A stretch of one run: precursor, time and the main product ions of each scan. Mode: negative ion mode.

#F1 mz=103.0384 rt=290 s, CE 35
strong (>30%): 59.0123 59.0236 73.0279
medium (5-30%): 57.0331 103.0384
weak (<5%): 60.0075 60.0269 85.0279 101.0231

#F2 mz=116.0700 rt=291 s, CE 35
strong (>30%): 59.9838 74.0232
medium (5-30%): 60.9915 72.0439 73.0279 86.0232 116.0701
weak (<5%): 59.0123 71.0122 72.9681 75.0265 89.0231 98.0229

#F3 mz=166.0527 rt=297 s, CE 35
strong (>30%): 79.9557 166.0527
medium (5-30%): 68.9942
weak (<5%): 79.9762 80.9636 106.9793 122.0309

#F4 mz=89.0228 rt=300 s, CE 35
strong (>30%): 89.0228
weak (<5%): 71.0124 87.0071

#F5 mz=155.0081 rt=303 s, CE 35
strong (>30%): 111.0184
medium (5-30%): 112.0219
weak (<5%): 109.0391 111.0485 155.0084

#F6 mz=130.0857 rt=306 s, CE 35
strong (>30%): 130.0856
weak (<5%): 130.0399 130.0498 130.1269

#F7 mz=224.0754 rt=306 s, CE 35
strong (>30%): 75.0071 77.0139 86.0312 87.0346 116.0327 224.0767
medium (5-30%): 58.0365 59.0398 62.9626 72.0155 73.0191 76.0105 85.0186 88.0377 97.0190 98.0221 100.0107 115.0296 130.0646 132.0282 133.0035 161.0706 163.0508 206.0652
weak (<5%): 60.0157 61.0191 66.9414 80.9733 85.0279 87.0074 133.8470 160.0237 162.0754 163.0048 167.8451 181.0520

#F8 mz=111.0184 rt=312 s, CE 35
strong (>30%): 83.0125 111.0184
medium (5-30%): 71.2549 76.5300 80.7358

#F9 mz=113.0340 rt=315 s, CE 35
strong (>30%): 68.9943
medium (5-30%): 75.0947 85.0279 113.0340

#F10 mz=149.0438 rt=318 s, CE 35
strong (>30%): 106.9791 108.0186
medium (5-30%): 79.9557 89.0228 91.0270 96.9582 109.0032 122.0365 136.0153

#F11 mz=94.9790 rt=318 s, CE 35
strong (>30%): 76.9684 94.9790

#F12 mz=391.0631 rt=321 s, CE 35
strong (>30%): 129.0176 199.0361
medium (5-30%): 57.0331 62.9625 85.0279 191.0182
weak (<5%): 67.0172 71.0123 80.9730 83.0122 99.0071 101.0228 111.0072 129.0378 129.0560 147.0280 199.1112

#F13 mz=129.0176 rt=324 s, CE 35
strong (>30%): 57.0331 67.0174
medium (5-30%): 58.9923 68.9943 85.0278 129.0176
weak (<5%): 55.0173 62.9377 83.0123 99.0068 125.8434

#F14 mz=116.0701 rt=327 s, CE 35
strong (>30%): 116.0701
weak (<5%): 60.9915

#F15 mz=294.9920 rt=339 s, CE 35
strong (>30%): 111.0071 120.9754 138.9859 155.0140 188.9847 232.9922
medium (5-30%): 83.0122 129.0176 144.9947 160.9895 170.9916 189.0019
weak (<5%): 50.0575 67.9443 85.0279 96.1220 148.1917 214.9819

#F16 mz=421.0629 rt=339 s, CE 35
strong (>30%): 199.0362
medium (5-30%): 62.9626
weak (<5%): 80.9731 166.0527 198.9677 200.0399

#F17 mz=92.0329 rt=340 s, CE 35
strong (>30%): 92.0329
weak (<5%): 73.0099 74.0225 75.9888 85.0596 90.0175

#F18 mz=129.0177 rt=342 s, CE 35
strong (>30%): 88.0388
medium (5-30%): 70.0283 102.0178
weak (<5%): 58.0364 59.0124 59.0399 60.0434 67.0175 68.0208 69.0241 72.0078 84.0075 85.0643 87.0437 88.0614 89.0424 98.0447

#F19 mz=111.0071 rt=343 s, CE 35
strong (>30%): 68.9942
medium (5-30%): 64.0388 66.0333 69.0333 75.8818 85.0279 86.0230 90.9043

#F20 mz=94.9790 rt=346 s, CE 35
strong (>30%): 76.9684 94.9790

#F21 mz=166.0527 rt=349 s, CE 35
strong (>30%): 79.9557 166.0527
medium (5-30%): 68.9942
weak (<5%): 79.9345 80.9636 122.0312

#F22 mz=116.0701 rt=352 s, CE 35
strong (>30%): 116.0700
weak (<5%): 53.0769 60.9915 72.9683 73.0280

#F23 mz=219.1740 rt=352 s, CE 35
strong (>30%): 219.1742
weak (<5%): 129.0176

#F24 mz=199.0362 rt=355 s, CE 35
strong (>30%): 62.9626
medium (5-30%): 80.9731
weak (<5%): 85.8999 87.0072 128.0336 129.9987

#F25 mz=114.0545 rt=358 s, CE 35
strong (>30%): 114.0544
weak (<5%): 66.0332 71.0122 86.0230

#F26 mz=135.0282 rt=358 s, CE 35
strong (>30%): 75.0072 135.0282
medium (5-30%): 72.9915 117.0177
weak (<5%): 59.0123 71.0123 76.0105 87.0072 89.0229

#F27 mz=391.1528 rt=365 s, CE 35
strong (>30%): 180.0651
medium (5-30%): 163.0385 166.0527 196.0634 199.0362
weak (<5%): 62.9625 72.0076 93.0330 119.0486 180.0007 180.1232

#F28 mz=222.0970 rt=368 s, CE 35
strong (>30%): 60.9916 73.0279 101.0227
medium (5-30%): 57.0331 59.0124 59.9838 71.0123 87.0072 130.0495
weak (<5%): 83.0122 84.0438 180.1598

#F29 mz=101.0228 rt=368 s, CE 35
strong (>30%): 56.9943 60.9916
medium (5-30%): 71.0122 73.0279 101.0229
weak (<5%): 55.0175 56.0325 57.0331 59.0126 83.0121 93.0658 99.0409

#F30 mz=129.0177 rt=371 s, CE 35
strong (>30%): 57.0331 58.9923 67.0174 68.9942 85.0280
medium (5-30%): 55.0174 71.0124 83.0121 129.0167
weak (<5%): 59.0125 68.0206 73.0278 78.1001 99.0072 111.0439

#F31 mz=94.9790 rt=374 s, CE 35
strong (>30%): 76.9684 94.9790

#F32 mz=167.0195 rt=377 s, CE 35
strong (>30%): 124.0136 167.0195
medium (5-30%): 96.0187
weak (<5%): 68.9942 69.0078 79.9557 97.0027 123.0298 123.9792 124.0529 125.0167 142.0242

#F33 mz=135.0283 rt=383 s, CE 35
strong (>30%): 75.0071 135.0282
medium (5-30%): 72.9915 89.0228 117.0177
weak (<5%): 59.0123 71.0125 76.0104 87.0072

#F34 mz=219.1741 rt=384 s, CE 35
strong (>30%): 219.1742
weak (<5%): 60.9916

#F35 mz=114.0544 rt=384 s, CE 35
strong (>30%): 114.0545
medium (5-30%): 71.0123
weak (<5%): 66.0333 68.9940 70.0283 71.0486 77.9631 86.0232

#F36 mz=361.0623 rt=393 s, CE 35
strong (>30%): 78.9174 80.9153 118.0493 160.0601 167.0194
medium (5-30%): 89.0228 101.0228 116.0343 124.0136 168.0228 179.0551
weak (<5%): 51.9857

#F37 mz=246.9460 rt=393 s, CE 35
strong (>30%): 167.0195
medium (5-30%): 78.9173 124.0136
weak (<5%): 96.0185 165.0388 166.9962 167.0499 167.0779

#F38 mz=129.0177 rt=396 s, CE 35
strong (>30%): 58.9924 67.0173 68.9941 85.0279
medium (5-30%): 57.0331 71.0120 129.0175
weak (<5%): 51.9838 73.0279 74.0230 83.0124 115.9072

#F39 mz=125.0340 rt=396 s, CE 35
strong (>30%): 81.0442
weak (<5%): 58.8994 82.0475 125.0336

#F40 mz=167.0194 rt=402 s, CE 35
strong (>30%): 124.0136 167.0195
medium (5-30%): 96.0187
weak (<5%): 69.0079 97.0031 123.0295 123.9787 124.0520 125.0171

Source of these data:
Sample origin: Mus musculus
Acquired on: Thermo Q Exactive Orbitrap
Study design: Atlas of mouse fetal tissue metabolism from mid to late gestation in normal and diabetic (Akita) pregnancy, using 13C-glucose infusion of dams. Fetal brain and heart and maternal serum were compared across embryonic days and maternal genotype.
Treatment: 13C-glucose infusion of dam for 3 hours
Genotype: Akita diabetic dam
Health: diabetic pregnancy (hyperglycemic)
Material: maternal serum
Time: embryonic day 18
Dataset: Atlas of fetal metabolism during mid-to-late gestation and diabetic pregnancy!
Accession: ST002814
